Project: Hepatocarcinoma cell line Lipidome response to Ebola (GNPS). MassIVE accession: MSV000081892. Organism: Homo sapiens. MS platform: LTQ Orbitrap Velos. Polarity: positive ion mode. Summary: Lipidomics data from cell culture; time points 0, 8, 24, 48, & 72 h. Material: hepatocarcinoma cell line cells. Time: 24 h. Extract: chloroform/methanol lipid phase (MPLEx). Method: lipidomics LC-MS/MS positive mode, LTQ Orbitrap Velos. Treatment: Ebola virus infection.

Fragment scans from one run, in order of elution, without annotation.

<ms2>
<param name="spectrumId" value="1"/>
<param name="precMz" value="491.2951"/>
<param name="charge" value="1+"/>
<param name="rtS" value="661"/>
<ions>
<pt mz="111.0412" ab="0.103"/>
<pt mz="113.1418" ab="0.105"/>
<pt mz="123.1476" ab="0.259"/>
<pt mz="130.9900" ab="0.084"/>
<pt mz="137.1145" ab="0.078"/>
<pt mz="139.0789" ab="0.119"/>
<pt mz="141.1366" ab="0.080"/>
<pt mz="157.1467" ab="0.195"/>
<pt mz="230.9360" ab="0.060"/>
<pt mz="248.2417" ab="0.107"/>
<pt mz="319.2856" ab="0.056"/>
<pt mz="345.2676" ab="0.077"/>
<pt mz="362.2211" ab="0.529"/>
<pt mz="403.4187" ab="0.068"/>
<pt mz="415.3517" ab="0.067"/>
<pt mz="417.2297" ab="0.114"/>
<pt mz="418.3640" ab="0.105"/>
<pt mz="429.3965" ab="0.055"/>
<pt mz="430.3564" ab="0.063"/>
<pt mz="432.3830" ab="0.215"/>
<pt mz="434.4852" ab="0.069"/>
<pt mz="445.3968" ab="0.063"/>
<pt mz="447.4203" ab="0.074"/>
<pt mz="456.1349" ab="0.089"/>
<pt mz="457.2719" ab="0.307"/>
<pt mz="473.4647" ab="0.414"/>
<pt mz="474.3803" ab="1.000"/>
<pt mz="475.2659" ab="0.632"/>
</ions>
</ms2>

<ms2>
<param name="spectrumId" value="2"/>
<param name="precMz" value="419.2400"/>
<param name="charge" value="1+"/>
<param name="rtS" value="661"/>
<ions>
<pt mz="99.0371" ab="0.041"/>
<pt mz="123.1566" ab="0.075"/>
<pt mz="165.1400" ab="0.035"/>
<pt mz="179.0834" ab="0.039"/>
<pt mz="197.0764" ab="0.036"/>
<pt mz="233.1106" ab="0.035"/>
<pt mz="251.1611" ab="0.037"/>
<pt mz="261.2244" ab="0.041"/>
<pt mz="275.2359" ab="0.036"/>
<pt mz="279.2517" ab="0.043"/>
<pt mz="285.2407" ab="0.036"/>
<pt mz="289.1453" ab="0.040"/>
<pt mz="303.3548" ab="0.038"/>
<pt mz="307.3248" ab="0.044"/>
<pt mz="321.2437" ab="0.042"/>
<pt mz="331.3027" ab="0.097"/>
<pt mz="359.1743" ab="0.115"/>
<pt mz="361.2975" ab="0.081"/>
<pt mz="363.2364" ab="0.241"/>
<pt mz="373.3180" ab="0.064"/>
<pt mz="375.0811" ab="0.099"/>
<pt mz="377.2009" ab="0.060"/>
<pt mz="383.1953" ab="0.156"/>
<pt mz="384.3013" ab="0.041"/>
<pt mz="391.2376" ab="0.083"/>
<pt mz="400.2406" ab="0.051"/>
<pt mz="401.3254" ab="1.000"/>
<pt mz="402.2495" ab="0.313"/>
</ions>
</ms2>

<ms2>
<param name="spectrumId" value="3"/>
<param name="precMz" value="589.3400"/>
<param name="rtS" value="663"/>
<ions>
<pt mz="253.1409" ab="0.074"/>
<pt mz="325.2285" ab="0.090"/>
<pt mz="327.1576" ab="0.088"/>
<pt mz="339.1712" ab="0.071"/>
<pt mz="345.2087" ab="0.086"/>
<pt mz="385.2580" ab="0.083"/>
<pt mz="389.2777" ab="0.106"/>
<pt mz="399.2311" ab="0.103"/>
<pt mz="401.2950" ab="0.078"/>
<pt mz="403.1667" ab="0.102"/>
<pt mz="413.5018" ab="0.078"/>
<pt mz="457.2894" ab="0.113"/>
<pt mz="459.3023" ab="0.462"/>
<pt mz="469.2910" ab="0.071"/>
<pt mz="501.4121" ab="0.274"/>
<pt mz="507.3216" ab="0.075"/>
<pt mz="513.2943" ab="0.171"/>
<pt mz="515.3176" ab="0.102"/>
<pt mz="529.3384" ab="0.246"/>
<pt mz="531.4348" ab="0.196"/>
<pt mz="543.5355" ab="0.073"/>
<pt mz="545.4387" ab="0.077"/>
<pt mz="553.3038" ab="0.076"/>
<pt mz="554.4529" ab="0.195"/>
<pt mz="559.6076" ab="0.077"/>
<pt mz="571.3392" ab="1.000"/>
<pt mz="572.2904" ab="0.319"/>
<pt mz="580.1564" ab="0.089"/>
</ions>
</ms2>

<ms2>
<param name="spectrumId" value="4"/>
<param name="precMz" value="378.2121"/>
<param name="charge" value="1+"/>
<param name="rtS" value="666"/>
<ions>
<pt mz="93.1242" ab="0.088"/>
<pt mz="95.1273" ab="0.222"/>
<pt mz="99.1034" ab="0.602"/>
<pt mz="101.1092" ab="0.254"/>
<pt mz="111.1328" ab="0.271"/>
<pt mz="113.0849" ab="0.399"/>
<pt mz="115.1147" ab="0.398"/>
<pt mz="123.1193" ab="0.295"/>
<pt mz="125.1472" ab="0.158"/>
<pt mz="131.0497" ab="0.116"/>
<pt mz="137.1826" ab="0.177"/>
<pt mz="138.1612" ab="0.106"/>
<pt mz="139.0667" ab="0.208"/>
<pt mz="141.1756" ab="0.522"/>
<pt mz="142.0577" ab="0.082"/>
<pt mz="151.0467" ab="0.084"/>
<pt mz="153.1212" ab="0.082"/>
<pt mz="155.1790" ab="0.147"/>
<pt mz="157.0835" ab="0.411"/>
<pt mz="171.1649" ab="0.214"/>
<pt mz="248.2256" ab="0.553"/>
<pt mz="318.1978" ab="0.126"/>
<pt mz="336.3616" ab="0.092"/>
<pt mz="342.3751" ab="0.117"/>
<pt mz="343.1048" ab="0.203"/>
<pt mz="350.2702" ab="0.119"/>
<pt mz="360.2762" ab="1.000"/>
<pt mz="361.2138" ab="0.832"/>
</ions>
</ms2>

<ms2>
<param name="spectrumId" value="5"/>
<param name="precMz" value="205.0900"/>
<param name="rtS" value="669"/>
<ions>
<pt mz="104.1354" ab="0.058"/>
<pt mz="110.9857" ab="0.057"/>
<pt mz="123.1172" ab="0.035"/>
<pt mz="135.1503" ab="0.118"/>
<pt mz="145.1314" ab="0.157"/>
<pt mz="147.0515" ab="0.234"/>
<pt mz="149.0988" ab="1.000"/>
<pt mz="159.1186" ab="0.182"/>
<pt mz="161.1141" ab="0.146"/>
<pt mz="163.1939" ab="0.340"/>
<pt mz="164.0681" ab="0.083"/>
<pt mz="171.0043" ab="0.060"/>
<pt mz="177.0718" ab="0.337"/>
<pt mz="187.1298" ab="0.689"/>
<pt mz="188.0407" ab="0.061"/>
</ions>
</ms2>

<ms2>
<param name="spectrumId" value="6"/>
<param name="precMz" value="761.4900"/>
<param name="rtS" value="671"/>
<ions>
<pt mz="111.0432" ab="0.031"/>
<pt mz="123.0416" ab="0.065"/>
<pt mz="123.0802" ab="0.027"/>
<pt mz="137.0584" ab="0.029"/>
<pt mz="179.1062" ab="0.057"/>
<pt mz="181.0841" ab="0.028"/>
<pt mz="184.0738" ab="0.271"/>
<pt mz="185.0780" ab="0.024"/>
<pt mz="195.1000" ab="0.035"/>
<pt mz="197.0799" ab="0.037"/>
<pt mz="219.1747" ab="1.000"/>
<pt mz="237.1091" ab="0.023"/>
<pt mz="253.1393" ab="0.028"/>
<pt mz="253.2330" ab="0.021"/>
<pt mz="255.1226" ab="0.028"/>
<pt mz="299.2216" ab="0.164"/>
<pt mz="300.2248" ab="0.094"/>
<pt mz="398.7241" ab="0.023"/>
<pt mz="428.7352" ab="0.020"/>
<pt mz="485.3167" ab="0.035"/>
<pt mz="486.3150" ab="0.050"/>
<pt mz="486.4013" ab="0.022"/>
<pt mz="495.1383" ab="0.036"/>
</ions>
</ms2>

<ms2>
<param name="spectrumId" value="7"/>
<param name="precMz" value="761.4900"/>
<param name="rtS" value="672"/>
<ions>
<pt mz="203.1457" ab="0.070"/>
<pt mz="219.1701" ab="1.000"/>
<pt mz="299.2282" ab="0.053"/>
<pt mz="309.2237" ab="0.031"/>
<pt mz="477.2888" ab="0.043"/>
<pt mz="485.2755" ab="0.069"/>
<pt mz="486.4363" ab="0.078"/>
<pt mz="517.3992" ab="0.056"/>
<pt mz="531.4520" ab="0.034"/>
<pt mz="533.3749" ab="0.029"/>
<pt mz="571.4744" ab="0.042"/>
<pt mz="573.4494" ab="0.060"/>
<pt mz="575.3250" ab="0.041"/>
<pt mz="576.3281" ab="0.049"/>
<pt mz="629.5704" ab="0.044"/>
<pt mz="631.4133" ab="0.230"/>
<pt mz="632.4142" ab="0.083"/>
<pt mz="667.6151" ab="0.029"/>
<pt mz="687.5806" ab="0.066"/>
<pt mz="688.4897" ab="0.113"/>
<pt mz="700.9353" ab="0.054"/>
<pt mz="701.5528" ab="0.119"/>
<pt mz="703.5485" ab="0.042"/>
<pt mz="717.4786" ab="0.060"/>
<pt mz="725.0641" ab="0.032"/>
<pt mz="725.8920" ab="0.037"/>
<pt mz="743.4903" ab="0.295"/>
<pt mz="744.4705" ab="0.309"/>
</ions>
</ms2>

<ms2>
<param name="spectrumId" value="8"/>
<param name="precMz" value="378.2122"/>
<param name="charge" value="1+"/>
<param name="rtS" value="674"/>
<ions>
<pt mz="95.0867" ab="0.107"/>
<pt mz="97.1215" ab="0.288"/>
<pt mz="99.0579" ab="0.599"/>
<pt mz="101.0905" ab="0.230"/>
<pt mz="111.1331" ab="0.314"/>
<pt mz="113.1004" ab="0.505"/>
<pt mz="115.0527" ab="0.423"/>
<pt mz="123.1179" ab="0.399"/>
<pt mz="125.1174" ab="0.096"/>
<pt mz="132.0827" ab="0.072"/>
<pt mz="137.1488" ab="0.186"/>
<pt mz="139.1532" ab="0.154"/>
<pt mz="141.0634" ab="0.279"/>
<pt mz="157.1346" ab="0.380"/>
<pt mz="171.0793" ab="0.125"/>
<pt mz="231.1679" ab="0.124"/>
<pt mz="248.1953" ab="0.356"/>
<pt mz="290.2765" ab="0.125"/>
<pt mz="315.2966" ab="0.131"/>
<pt mz="318.0616" ab="0.262"/>
<pt mz="319.0858" ab="0.114"/>
<pt mz="322.2753" ab="0.114"/>
<pt mz="327.2872" ab="0.091"/>
<pt mz="342.3099" ab="0.081"/>
<pt mz="343.2585" ab="0.338"/>
<pt mz="359.3814" ab="0.233"/>
<pt mz="360.3156" ab="1.000"/>
<pt mz="361.2699" ab="0.601"/>
</ions>
</ms2>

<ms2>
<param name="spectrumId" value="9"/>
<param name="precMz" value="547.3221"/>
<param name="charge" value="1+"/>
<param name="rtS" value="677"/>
<ions>
<pt mz="123.1059" ab="0.049"/>
<pt mz="262.9605" ab="0.048"/>
<pt mz="293.2221" ab="0.052"/>
<pt mz="311.2478" ab="0.119"/>
<pt mz="341.2430" ab="0.061"/>
<pt mz="347.3240" ab="0.056"/>
<pt mz="361.2517" ab="0.048"/>
<pt mz="373.2718" ab="0.048"/>
<pt mz="403.3286" ab="0.054"/>
<pt mz="415.2365" ab="0.058"/>
<pt mz="417.1510" ab="0.204"/>
<pt mz="433.2911" ab="0.053"/>
<pt mz="445.4152" ab="0.056"/>
<pt mz="459.4926" ab="0.109"/>
<pt mz="465.2877" ab="0.046"/>
<pt mz="471.3225" ab="0.047"/>
<pt mz="473.2620" ab="0.105"/>
<pt mz="485.5659" ab="0.101"/>
<pt mz="487.3943" ab="0.384"/>
<pt mz="489.4091" ab="0.166"/>
<pt mz="501.3476" ab="0.059"/>
<pt mz="503.3036" ab="0.076"/>
<pt mz="511.4065" ab="0.109"/>
<pt mz="512.3898" ab="0.145"/>
<pt mz="528.5443" ab="0.143"/>
<pt mz="529.4314" ab="1.000"/>
<pt mz="530.3539" ab="0.516"/>
<pt mz="538.7495" ab="0.080"/>
</ions>
</ms2>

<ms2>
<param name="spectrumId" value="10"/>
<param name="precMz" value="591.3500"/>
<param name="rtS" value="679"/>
<ions>
<pt mz="211.0214" ab="0.055"/>
<pt mz="255.1918" ab="0.053"/>
<pt mz="273.1463" ab="0.055"/>
<pt mz="289.2320" ab="0.056"/>
<pt mz="347.3036" ab="0.062"/>
<pt mz="361.2523" ab="0.059"/>
<pt mz="401.2112" ab="0.067"/>
<pt mz="403.3145" ab="0.079"/>
<pt mz="405.3634" ab="0.071"/>
<pt mz="407.3499" ab="0.061"/>
<pt mz="447.3132" ab="0.056"/>
<pt mz="461.3409" ab="0.295"/>
<pt mz="477.4648" ab="0.077"/>
<pt mz="487.3399" ab="0.056"/>
<pt mz="489.4276" ab="0.058"/>
<pt mz="497.4731" ab="0.055"/>
<pt mz="502.7695" ab="0.066"/>
<pt mz="503.4400" ab="0.161"/>
<pt mz="515.3820" ab="0.061"/>
<pt mz="517.3962" ab="0.070"/>
<pt mz="529.4845" ab="0.083"/>
<pt mz="531.1442" ab="0.353"/>
<pt mz="533.3997" ab="0.280"/>
<pt mz="555.2712" ab="0.069"/>
<pt mz="556.3433" ab="0.069"/>
<pt mz="572.5963" ab="0.161"/>
<pt mz="573.4864" ab="1.000"/>
<pt mz="574.4721" ab="0.541"/>
</ions>
</ms2>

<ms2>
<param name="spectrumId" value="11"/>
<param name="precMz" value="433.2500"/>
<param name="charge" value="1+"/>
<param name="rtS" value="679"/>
<ions>
<pt mz="97.0646" ab="0.680"/>
<pt mz="98.9846" ab="0.533"/>
<pt mz="99.0448" ab="0.581"/>
<pt mz="109.1014" ab="0.841"/>
<pt mz="113.0603" ab="0.896"/>
<pt mz="123.0410" ab="0.358"/>
<pt mz="123.0810" ab="1.000"/>
<pt mz="123.1181" ab="0.476"/>
<pt mz="137.0957" ab="0.516"/>
<pt mz="149.0966" ab="0.414"/>
<pt mz="183.2287" ab="0.317"/>
<pt mz="184.1875" ab="0.503"/>
<pt mz="184.8086" ab="0.413"/>
<pt mz="220.9336" ab="0.396"/>
<pt mz="278.0479" ab="0.358"/>
<pt mz="279.1332" ab="0.377"/>
<pt mz="297.9334" ab="0.390"/>
<pt mz="312.3008" ab="0.436"/>
<pt mz="313.3037" ab="0.927"/>
<pt mz="343.4262" ab="0.348"/>
<pt mz="350.9318" ab="0.430"/>
</ions>
</ms2>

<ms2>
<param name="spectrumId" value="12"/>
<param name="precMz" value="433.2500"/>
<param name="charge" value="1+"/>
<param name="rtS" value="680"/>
<ions>
<pt mz="111.0858" ab="0.048"/>
<pt mz="123.0883" ab="0.071"/>
<pt mz="137.1624" ab="0.049"/>
<pt mz="141.1440" ab="0.056"/>
<pt mz="275.2481" ab="0.051"/>
<pt mz="289.1465" ab="0.059"/>
<pt mz="291.1774" ab="0.050"/>
<pt mz="303.2376" ab="0.068"/>
<pt mz="311.3171" ab="0.090"/>
<pt mz="313.3128" ab="0.106"/>
<pt mz="321.0714" ab="0.045"/>
<pt mz="323.1807" ab="0.067"/>
<pt mz="333.3448" ab="0.070"/>
<pt mz="343.2750" ab="0.047"/>
<pt mz="345.2509" ab="0.116"/>
<pt mz="371.3442" ab="0.081"/>
<pt mz="373.0953" ab="0.207"/>
<pt mz="374.1067" ab="0.050"/>
<pt mz="375.1677" ab="0.103"/>
<pt mz="376.9784" ab="0.073"/>
<pt mz="387.4020" ab="0.138"/>
<pt mz="389.2315" ab="0.094"/>
<pt mz="397.2474" ab="0.145"/>
<pt mz="398.3052" ab="0.108"/>
<pt mz="405.4453" ab="0.050"/>
<pt mz="414.4241" ab="0.090"/>
<pt mz="415.3376" ab="1.000"/>
<pt mz="416.3442" ab="0.792"/>
</ions>
</ms2>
